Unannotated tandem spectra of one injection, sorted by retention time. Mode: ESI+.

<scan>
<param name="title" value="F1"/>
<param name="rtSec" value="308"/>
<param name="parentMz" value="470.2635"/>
<mz_values>68.925 126.089 150.055 152.067 163.035 164.066 169.080 172.044 197.129 199.179 227.170 229.156 265.005 274.107 277.054 285.162 285.212 297.059 303.172 339.922 344.164 345.181 346.180 347.176 376.115 393.099 425.046 470.262</mz_values>
<intensity_values>13 12 11 21 12 11 13 13 14 22 14 11 13 12 14 13 12 11 12 11 12 100 35 17 11 12 11 33</intensity_values>
</scan>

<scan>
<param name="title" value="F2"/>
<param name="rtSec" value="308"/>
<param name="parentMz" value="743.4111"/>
<mz_values>133.085 136.078 155.068 156.073 171.114 235.115 247.097 261.127 302.147 349.178 371.220 375.200 431.265 437.233 455.998 481.248 496.717 509.284 510.788 526.294 557.620 622.033 627.518 725.296 740.890 741.387 741.450 743.400</mz_values>
<intensity_values>25 15 14 14 18 20 15 27 13 25 13 17 13 17 14 15 14 14 13 21 14 16 13 13 15 27 16 100</intensity_values>
</scan>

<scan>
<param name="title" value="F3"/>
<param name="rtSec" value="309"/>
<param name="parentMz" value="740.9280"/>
<mz_values>91.048 133.086 155.073 165.054 177.113 217.056 234.039 242.092 271.179 326.110 349.187 367.240 375.123 395.265 399.088 400.045 431.017 437.240 482.238 482.280 488.033 524.259 525.289 544.763 569.320 570.997 575.103 652.617</mz_values>
<intensity_values>36 100 73 35 92 33 35 41 33 33 53 32 39 46 40 34 39 50 37 33 48 36 51 33 68 32 45 37</intensity_values>
</scan>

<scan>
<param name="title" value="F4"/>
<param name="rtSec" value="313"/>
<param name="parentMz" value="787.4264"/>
<mz_values>133.085 147.047 155.069 164.082 171.107 188.082 197.118 199.096 244.129 307.216 322.041 381.066 445.133 475.208 486.203 492.165 525.060 535.303 552.389 579.287 586.572 613.334 649.224 650.678 709.278 779.101 784.429 787.429</mz_values>
<intensity_values>18 18 16 17 16 17 21 18 26 19 17 17 18 23 18 17 21 20 19 19 18 17 17 19 18 18 25 100</intensity_values>
</scan>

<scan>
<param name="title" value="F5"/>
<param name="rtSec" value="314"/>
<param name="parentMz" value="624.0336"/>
<mz_values>289.943 393.969 475.992 477.989 540.005 558.016 622.029 624.035</mz_values>
<intensity_values>3 3 5 5 14 6 100 3</intensity_values>
</scan>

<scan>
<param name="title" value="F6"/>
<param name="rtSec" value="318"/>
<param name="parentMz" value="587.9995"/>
<mz_values>120.082 121.082 129.101 147.115 173.128 195.110 199.109 201.124 215.135 217.134 219.148 227.105 228.107 245.128 279.169 297.158 324.160 325.156 326.168 343.164 344.170 345.190 349.696 423.222 468.259 551.311 558.010 569.320</mz_values>
<intensity_values>44 14 29 13 100 14 19 27 13 40 23 27 15 14 37 12 16 13 15 31 27 13 18 23 17 27 15 16</intensity_values>
</scan>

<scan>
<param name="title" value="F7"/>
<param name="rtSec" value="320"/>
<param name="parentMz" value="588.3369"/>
<mz_values>120.080 129.101 130.107 140.069 173.130 199.106 218.131 227.104 245.127 256.140 262.155 279.174 307.161 325.156 326.175 332.172 343.165 344.169 398.211 399.728 423.219 423.249 437.243 466.252 468.243 469.265 503.519 579.828</mz_values>
<intensity_values>56 18 14 20 91 24 16 26 17 17 15 16 13 15 20 13 100 40 15 13 16 15 13 14 16 13 13 14</intensity_values>
</scan>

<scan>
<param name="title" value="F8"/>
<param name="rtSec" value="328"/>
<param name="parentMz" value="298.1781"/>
<mz_values>107.090 109.084 121.086 124.075 126.090 128.060 134.100 152.073 159.008 162.110 166.087 174.008 178.086 180.100 195.081 200.124 211.068 211.124 212.127 213.137 225.139 236.114 269.132 271.144 272.148 283.154 285.159 286.161</mz_values>
<intensity_values>16 16 18 40 49 17 24 27 17 17 100 22 29 66 16 18 23 27 46 45 63 18 24 31 48 18 70 55</intensity_values>
</scan>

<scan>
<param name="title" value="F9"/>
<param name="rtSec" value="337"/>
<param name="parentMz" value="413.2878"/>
<mz_values>148.087 151.085 151.101 172.068 173.133 176.096 204.052 213.149 215.136 219.103 232.112 237.184 249.092 251.179 256.073 257.036 259.140 293.220 301.143 301.201 314.141 331.218 344.681 346.129 354.246 361.159 376.964 413.285</mz_values>
<intensity_values>9 11 9 10 9 9 11 10 15 10 10 10 11 12 11 10 10 9 11 9 10 18 10 10 10 10 10 100</intensity_values>
</scan>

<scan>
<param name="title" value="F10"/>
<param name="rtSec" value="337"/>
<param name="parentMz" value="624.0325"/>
<mz_values>393.970 415.971 455.989 475.993 477.987 540.007 558.018 622.030</mz_values>
<intensity_values>5 4 4 4 7 14 3 100</intensity_values>
</scan>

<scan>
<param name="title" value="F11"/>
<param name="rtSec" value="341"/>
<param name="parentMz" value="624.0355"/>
<mz_values>393.970 413.977 455.987 475.994 477.989 540.006 558.015 622.029</mz_values>
<intensity_values>5 4 5 5 6 15 4 100</intensity_values>
</scan>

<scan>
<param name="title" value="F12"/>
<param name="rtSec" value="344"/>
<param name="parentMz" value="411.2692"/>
<mz_values>132.951 138.972 147.119 150.094 159.118 166.098 171.110 176.979 183.105 199.175 202.092 242.894 246.111 247.076 266.055 280.076 307.237 332.226 334.131 341.230 351.248 352.264 354.242 361.212 380.728 409.209 409.248 411.272</mz_values>
<intensity_values>6 7 7 7 7 11 7 6 7 8 9 6 6 7 7 7 7 6 7 8 13 9 7 7 7 6 7 100</intensity_values>
</scan>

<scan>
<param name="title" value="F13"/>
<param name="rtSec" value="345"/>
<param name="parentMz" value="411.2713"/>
<mz_values>132.085 144.090 161.989 169.096 175.117 192.100 195.993 202.069 206.056 215.025 225.115 241.095 255.088 255.158 259.114 264.213 269.046 269.200 277.150 291.070 341.235 344.161 351.250 359.252 361.227 377.254 409.218 411.272</mz_values>
<intensity_values>5 5 5 6 5 6 5 5 5 5 5 5 4 7 5 5 5 5 6 5 6 5 16 6 5 5 6 100</intensity_values>
</scan>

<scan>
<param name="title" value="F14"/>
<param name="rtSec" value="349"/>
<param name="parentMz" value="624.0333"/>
<mz_values>413.977 455.988 475.995 477.987 540.006 558.017 622.030</mz_values>
<intensity_values>4 4 4 5 13 5 100</intensity_values>
</scan>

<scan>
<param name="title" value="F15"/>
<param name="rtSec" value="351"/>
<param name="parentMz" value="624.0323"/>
<mz_values>331.954 393.970 455.989 475.991 477.988 540.007 558.016 622.029 624.029</mz_values>
<intensity_values>3 4 3 4 7 16 6 100 3</intensity_values>
</scan>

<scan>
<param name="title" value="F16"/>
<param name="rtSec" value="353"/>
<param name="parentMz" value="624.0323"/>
<mz_values>393.966 475.995 477.989 540.006 558.014 622.029 624.032</mz_values>
<intensity_values>4 3 6 16 5 100 3</intensity_values>
</scan>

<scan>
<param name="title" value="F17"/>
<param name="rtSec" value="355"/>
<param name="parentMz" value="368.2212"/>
<mz_values>109.066 130.068 178.054 180.075 191.106 192.877 194.095 197.082 203.076 220.192 223.142 224.103 225.127 238.125 238.171 240.134 246.866 249.767 251.179 291.110 298.115 301.156 303.167 306.186 325.199 333.024 334.262 368.221</mz_values>
<intensity_values>9 9 8 8 9 8 19 8 8 8 8 19 8 17 10 11 9 9 9 8 8 9 12 14 8 8 12 100</intensity_values>
</scan>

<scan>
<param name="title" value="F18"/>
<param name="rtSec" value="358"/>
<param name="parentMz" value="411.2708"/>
<mz_values>165.009 170.060 202.085 206.035 208.058 209.060 220.053 222.051 225.083 238.062 240.059 243.096 248.048 250.043 262.043 273.222 281.123 288.049 294.088 305.096 306.046 334.084 341.240 355.098 377.131 378.128 379.122 411.274</mz_values>
<intensity_values>29 38 18 48 100 23 44 51 23 44 25 19 25 18 18 18 20 22 26 24 25 33 21 24 54 20 27 39</intensity_values>
</scan>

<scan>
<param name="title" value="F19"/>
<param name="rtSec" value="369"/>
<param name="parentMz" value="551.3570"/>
<mz_values>126.094 136.138 166.091 227.158 241.173 257.127 269.110 285.163 295.037 297.998 299.175 300.182 301.189 301.244 302.191 341.170 380.244 400.300 424.256 425.265 426.276 427.275 427.356 428.280 429.279 453.865 549.338 551.356</mz_values>
<intensity_values>7 3 4 8 4 6 3 4 4 4 63 100 81 7 10 3 3 4 16 11 90 26 3 7 4 3 20 39</intensity_values>
</scan>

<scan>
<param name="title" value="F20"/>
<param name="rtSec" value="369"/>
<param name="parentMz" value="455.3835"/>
<mz_values>126.126 145.103 155.064 161.134 193.151 202.052 214.120 216.076 227.097 235.098 236.090 253.095 258.075 302.291 317.237 320.294 320.361 321.111 321.296 326.025 329.089 332.111 337.320 338.319 339.153 372.312 414.252 453.273</mz_values>
<intensity_values>7 11 8 8 7 9 7 7 9 7 8 7 8 12 10 100 8 9 36 7 7 9 58 25 10 8 7 8</intensity_values>
</scan>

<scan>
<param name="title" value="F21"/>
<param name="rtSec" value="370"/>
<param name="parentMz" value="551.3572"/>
<mz_values>96.048 126.091 156.150 160.147 162.077 217.100 227.158 250.169 299.174 299.255 300.182 301.189 301.227 301.346 302.194 303.202 320.289 365.668 374.225 424.262 425.267 426.274 426.335 427.274 428.283 428.496 549.345 551.360</mz_values>
<intensity_values>6 14 6 7 6 6 9 7 57 7 73 100 13 7 20 10 6 7 6 19 19 96 7 31 11 7 18 49</intensity_values>
</scan>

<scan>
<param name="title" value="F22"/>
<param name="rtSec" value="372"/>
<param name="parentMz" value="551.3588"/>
<mz_values>121.088 122.096 145.058 152.076 159.090 181.891 216.117 221.039 252.078 255.177 273.075 285.125 296.203 299.180 300.182 301.190 302.189 360.759 377.145 395.167 426.273 427.279 445.112 476.192 549.362 549.608 549.701 551.356</mz_values>
<intensity_values>10 11 11 10 9 9 9 10 9 10 10 14 9 27 28 40 19 10 9 11 100 36 9 10 16 11 10 74</intensity_values>
</scan>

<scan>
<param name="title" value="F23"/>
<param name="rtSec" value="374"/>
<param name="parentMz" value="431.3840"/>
<mz_values>118.051 161.127 166.080 180.073 180.102 197.121 207.059 241.076 245.121 249.217 250.065 273.229 276.056 288.113 289.160 294.898 295.321 296.295 297.298 298.305 313.323 328.235 352.270 359.248 397.379 412.321 413.326 414.332</mz_values>
<intensity_values>12 13 12 14 14 14 15 13 15 13 12 15 13 12 13 12 14 100 44 15 23 15 20 12 13 26 18 24</intensity_values>
</scan>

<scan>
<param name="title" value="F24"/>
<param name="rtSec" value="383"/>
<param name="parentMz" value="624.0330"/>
<mz_values>393.968 455.985 475.992 477.988 540.005 558.016 622.030</mz_values>
<intensity_values>4 3 4 6 13 5 100</intensity_values>
</scan>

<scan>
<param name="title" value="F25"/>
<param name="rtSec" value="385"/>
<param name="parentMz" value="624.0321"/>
<mz_values>331.953 393.972 455.988 475.993 477.988 540.005 558.018 622.029 624.034</mz_values>
<intensity_values>3 3 4 3 5 15 5 100 3</intensity_values>
</scan>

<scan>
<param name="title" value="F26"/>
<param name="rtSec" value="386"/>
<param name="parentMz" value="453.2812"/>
<mz_values>107.065 119.086 127.032 144.078 158.201 162.922 194.038 242.093 279.120 288.127 294.086 296.138 302.296 314.358 333.122 337.983 338.199 354.834 359.209 362.755 374.290 391.276 393.262 400.838 435.200 437.093 451.266 453.282</mz_values>
<intensity_values>9 9 9 9 10 10 9 9 9 11 9 11 12 9 9 10 9 11 11 11 9 11 17 9 11 9 14 100</intensity_values>
</scan>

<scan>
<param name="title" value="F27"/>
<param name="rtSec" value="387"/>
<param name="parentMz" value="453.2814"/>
<mz_values>130.064 131.033 138.086 146.103 159.082 171.120 180.139 207.109 231.093 235.101 271.055 290.944 294.161 310.154 313.209 318.119 331.222 357.278 375.250 383.137 388.075 393.260 393.470 394.266 395.261 436.362 451.263 453.283</mz_values>
<intensity_values>9 9 10 10 18 10 9 9 9 11 9 9 9 9 13 9 15 11 10 9 9 36 9 15 13 10 10 100</intensity_values>
</scan>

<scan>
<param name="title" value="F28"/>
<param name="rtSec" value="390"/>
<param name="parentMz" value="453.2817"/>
<mz_values>140.072 147.114 157.063 174.142 237.117 244.042 266.967 275.115 278.280 317.244 322.349 323.227 327.174 343.038 351.248 352.250 357.685 358.289 359.236 375.250 376.258 392.313 393.260 394.265 395.274 417.356 451.281 453.282</mz_values>
<intensity_values>2 3 3 2 2 2 2 2 3 3 3 2 3 3 9 4 3 3 2 5 3 3 13 3 5 3 3 100</intensity_values>
</scan>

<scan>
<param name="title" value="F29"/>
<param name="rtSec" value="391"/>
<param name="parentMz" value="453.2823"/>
<mz_values>100.120 120.088 125.021 142.818 152.066 199.150 231.171 256.927 278.281 278.314 279.285 285.068 295.149 295.305 318.272 351.248 352.249 353.225 355.722 374.307 375.245 377.247 392.327 393.262 394.275 436.282 442.680 453.282</mz_values>
<intensity_values>4 3 3 3 3 3 3 3 3 4 3 3 4 4 4 18 5 3 3 3 9 4 3 16 3 4 3 100</intensity_values>
</scan>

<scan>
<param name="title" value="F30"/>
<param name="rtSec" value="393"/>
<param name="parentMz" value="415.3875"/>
<mz_values>111.075 126.067 145.098 165.967 171.110 187.007 190.061 198.931 214.254 225.110 225.951 254.190 256.150 260.200 275.112 280.299 281.301 282.304 295.202 297.327 298.330 304.117 325.034 331.205 337.211 340.069 391.780 406.076</mz_values>
<intensity_values>10 10 10 9 12 9 9 11 15 10 9 11 9 9 10 100 37 10 11 45 22 9 10 12 16 9 9 10</intensity_values>
</scan>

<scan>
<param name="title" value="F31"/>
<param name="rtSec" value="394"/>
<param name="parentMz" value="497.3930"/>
<mz_values>98.093 109.101 117.069 141.002 141.056 155.069 205.127 220.103 232.936 238.911 239.139 249.117 257.108 260.861 266.928 290.135 320.295 323.656 337.326 337.367 340.212 358.112 371.661 395.226 417.125 458.327 459.272 486.147</mz_values>
<intensity_values>12 12 12 12 13 13 11 12 13 13 11 11 12 11 11 11 100 11 21 13 11 13 12 17 12 11 13 11</intensity_values>
</scan>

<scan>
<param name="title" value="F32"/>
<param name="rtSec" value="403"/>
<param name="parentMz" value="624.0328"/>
<mz_values>331.954 393.970 455.987 475.993 477.992 540.007 541.012 558.017 622.029</mz_values>
<intensity_values>3 4 4 4 5 16 3 6 100</intensity_values>
</scan>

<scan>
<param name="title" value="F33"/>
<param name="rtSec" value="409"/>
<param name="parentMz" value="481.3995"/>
<mz_values>95.094 153.026 154.080 187.126 189.080 257.125 258.138 259.143 260.899 270.138 272.156 282.150 284.233 300.148 301.138 301.160 304.300 305.304 314.153 321.325 322.333 323.338 344.231 397.086 402.172 422.162 446.147 481.405</mz_values>
<intensity_values>8 8 9 8 12 9 28 11 9 16 12 9 8 33 12 9 100 30 10 67 18 12 9 9 8 13 9 16</intensity_values>
</scan>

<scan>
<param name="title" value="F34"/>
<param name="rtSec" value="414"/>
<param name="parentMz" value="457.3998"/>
<mz_values>105.069 109.099 113.029 143.106 144.142 147.068 171.122 203.065 212.236 213.165 228.126 237.886 259.162 280.298 281.045 281.303 285.071 287.068 297.326 298.335 304.293 311.099 333.652 342.129 362.278 363.179 417.738 449.552</mz_values>
<intensity_values>12 10 10 15 14 12 12 18 10 15 11 11 12 100 10 40 11 11 61 19 11 14 11 10 12 13 12 12</intensity_values>
</scan>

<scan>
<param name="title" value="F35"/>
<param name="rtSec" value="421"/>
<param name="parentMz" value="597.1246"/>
<mz_values>177.058 243.066 245.076 251.021 268.192 269.035 271.123 281.049 299.058 299.146 300.066 303.139 304.165 308.116 316.059 317.070 318.071 345.183 359.084 387.025 391.099 393.047 394.041 405.835 407.739 530.970 571.780 581.287</mz_values>
<intensity_values>11 11 14 14 13 18 10 63 100 18 12 11 12 10 10 34 26 10 11 12 10 15 12 11 15 11 11 16</intensity_values>
</scan>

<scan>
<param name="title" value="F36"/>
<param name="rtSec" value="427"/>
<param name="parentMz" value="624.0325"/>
<mz_values>393.968 475.992 477.988 540.007 558.016 622.029 624.034</mz_values>
<intensity_values>3 5 7 16 5 100 4</intensity_values>
</scan>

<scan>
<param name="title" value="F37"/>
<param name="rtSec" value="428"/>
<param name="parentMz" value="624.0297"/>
<mz_values>475.993 477.989 540.007 558.016 622.029 624.034</mz_values>
<intensity_values>4 5 16 6 100 3</intensity_values>
</scan>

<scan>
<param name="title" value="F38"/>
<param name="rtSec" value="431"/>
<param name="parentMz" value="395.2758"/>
<mz_values>110.089 122.987 156.973 163.998 169.054 171.058 194.096 202.035 202.864 207.036 246.145 257.022 281.172 298.101 298.317 309.020 311.169 321.211 328.112 332.053 333.231 336.319 365.198 375.252 378.335 386.197 393.262 395.276</mz_values>
<intensity_values>18 18 18 21 19 18 19 18 18 17 19 20 26 20 18 18 19 18 21 20 23 21 18 18 21 28 67 100</intensity_values>
</scan>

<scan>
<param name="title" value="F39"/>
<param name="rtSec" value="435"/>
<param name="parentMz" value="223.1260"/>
<mz_values>75.110 121.028 149.023 150.026 151.026</mz_values>
<intensity_values>3 13 100 13 5</intensity_values>
</scan>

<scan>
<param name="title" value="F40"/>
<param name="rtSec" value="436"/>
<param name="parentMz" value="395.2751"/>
<mz_values>93.073 95.082 99.113 105.070 136.075 145.097 155.991 158.869 181.104 197.143 216.085 218.211 251.016 262.146 272.111 278.239 281.174 284.230 303.178 304.026 321.867 328.163 331.173 333.237 380.319 393.210 393.258 395.275</mz_values>
<intensity_values>16 16 17 16 16 17 17 16 18 16 17 18 16 20 21 16 18 17 16 17 16 24 24 34 23 21 73 100</intensity_values>
</scan>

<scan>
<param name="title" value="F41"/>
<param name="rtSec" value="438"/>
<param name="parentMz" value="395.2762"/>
<mz_values>112.092 125.061 127.995 128.108 156.077 163.033 189.012 194.074 213.016 224.085 225.027 227.094 233.996 250.105 266.146 281.185 307.987 310.703 321.197 326.904 329.177 331.213 333.237 335.255 346.200 393.207 393.261 395.275</mz_values>
<intensity_values>11 11 10 14 10 10 10 10 10 10 10 10 11 12 10 11 10 11 10 10 12 17 14 17 11 13 26 100</intensity_values>
</scan>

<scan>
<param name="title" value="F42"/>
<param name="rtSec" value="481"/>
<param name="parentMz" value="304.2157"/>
<mz_values>98.976 106.085 107.083 118.073 119.085 123.078 135.116 144.090 147.092 150.094 151.087 153.094 162.098 168.043 171.102 171.125 180.107 181.126 207.101 215.093 247.136 263.136 265.147 283.154 284.293 285.303 302.306 304.214</mz_values>
<intensity_values>48 22 24 12 16 19 14 18 21 26 13 31 75 12 65 17 63 12 14 20 18 20 50 23 32 13 100 19</intensity_values>
</scan>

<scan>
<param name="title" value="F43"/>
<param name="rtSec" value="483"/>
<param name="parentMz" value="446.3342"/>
<mz_values>98.974 107.086 119.083 142.074 147.090 147.112 153.091 156.098 159.081 162.098 171.103 180.108 182.106 189.112 192.107 247.139 247.152 248.129 265.148 283.157 303.165 304.214 304.716 305.232 323.186 323.214 364.184 403.360</mz_values>
<intensity_values>9 9 11 8 8 10 15 11 11 32 100 75 12 11 13 12 9 8 19 15 10 76 26 10 14 9 8 10</intensity_values>
</scan>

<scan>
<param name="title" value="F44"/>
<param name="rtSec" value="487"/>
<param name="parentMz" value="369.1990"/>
<mz_values>93.069 100.076 105.068 117.034 133.099 145.028 146.037 149.061 161.058 171.100 177.053 178.057 193.061 225.091 247.134 253.086 265.147 266.150 267.170 268.263 269.266 281.143 283.157 285.110 310.273 323.189 342.202 369.194</mz_values>
<intensity_values>26 18 24 28 19 62 22 32 58 20 100 15 18 26 33 52 98 23 19 78 28 16 69 32 15 16 16 20</intensity_values>
</scan>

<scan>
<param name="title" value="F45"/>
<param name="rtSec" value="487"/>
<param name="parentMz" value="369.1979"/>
<mz_values>98.977 100.074 117.035 124.991 134.033 145.029 155.085 159.121 161.060 162.068 173.131 177.053 178.063 221.052 247.134 253.085 265.147 266.153 268.263 269.079 283.159 285.113 285.175 286.116 303.164 310.270 323.196 341.197</mz_values>
<intensity_values>22 17 16 13 11 33 12 11 31 11 13 100 9 10 40 16 54 16 42 12 58 20 10 12 12 13 10 15</intensity_values>
</scan>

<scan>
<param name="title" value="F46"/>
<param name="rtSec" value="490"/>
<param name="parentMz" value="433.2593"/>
<mz_values>105.069 107.085 109.096 111.045 116.020 118.982 119.086 120.089 121.064 129.056 135.080 136.083 145.104 162.022 175.087 190.170 237.214 247.128 265.145 267.220 308.143 318.276 322.223 331.229 341.198 416.330 431.231 433.255</mz_values>
<intensity_values>17 43 13 9 11 8 100 22 12 8 69 11 14 11 8 8 10 9 9 8 10 17 8 14 10 10 11 18</intensity_values>
</scan>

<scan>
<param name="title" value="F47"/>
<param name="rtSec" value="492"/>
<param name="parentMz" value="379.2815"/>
<mz_values>110.064 117.069 163.025 170.964 171.102 180.062 181.095 183.123 185.133 190.011 206.150 209.114 244.073 249.952 264.271 267.155 280.259 280.825 283.128 290.128 313.204 334.098 342.206 349.257 361.321 364.320 377.264 379.282</mz_values>
<intensity_values>10 10 12 10 11 11 11 11 10 10 10 11 12 10 10 12 10 10 9 11 20 10 11 9 11 10 10 100</intensity_values>
</scan>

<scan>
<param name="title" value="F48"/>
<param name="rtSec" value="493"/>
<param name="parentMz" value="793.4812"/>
<mz_values>307.224 375.250 376.260 377.258 379.282 380.284 382.293 395.243 397.233 437.193 438.195 439.203 440.194 509.234 511.334 512.341</mz_values>
<intensity_values>7 3 4 5 27 5 3 3 3 100 34 5 3 4 4 4</intensity_values>
</scan>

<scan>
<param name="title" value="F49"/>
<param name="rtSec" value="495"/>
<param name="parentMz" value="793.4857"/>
<mz_values>307.219 331.745 377.267 379.280 380.280 437.192 438.194 439.196 491.218</mz_values>
<intensity_values>7 4 3 22 4 100 29 5 7</intensity_values>
</scan>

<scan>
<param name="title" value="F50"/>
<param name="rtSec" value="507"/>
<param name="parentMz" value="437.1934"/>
<mz_values>109.104 116.070 118.082 119.087 136.124 151.048 155.842 175.122 215.185 295.192 299.293 303.116 304.118 327.231 331.202 333.243 339.223 352.240 357.234 375.250 377.261 384.327 401.349 402.356 433.001 434.337 435.271 437.194</mz_values>
<intensity_values>8 9 7 8 7 7 6 8 6 8 6 6 7 6 6 18 7 6 10 21 7 8 10 6 7 6 100 73</intensity_values>
</scan>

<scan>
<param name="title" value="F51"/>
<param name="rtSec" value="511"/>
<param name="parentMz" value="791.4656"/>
<mz_values>376.246 377.266 378.269 379.273 435.273 436.273 437.192 438.194 439.203</mz_values>
<intensity_values>3 100 28 6 10 7 77 21 3</intensity_values>
</scan>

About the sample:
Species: Homo sapiens
Mass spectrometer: maXis
Study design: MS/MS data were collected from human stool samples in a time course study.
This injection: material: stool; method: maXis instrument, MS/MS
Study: Human Stool Study from Human Stool
Keywords: Human, Time Course, Stool
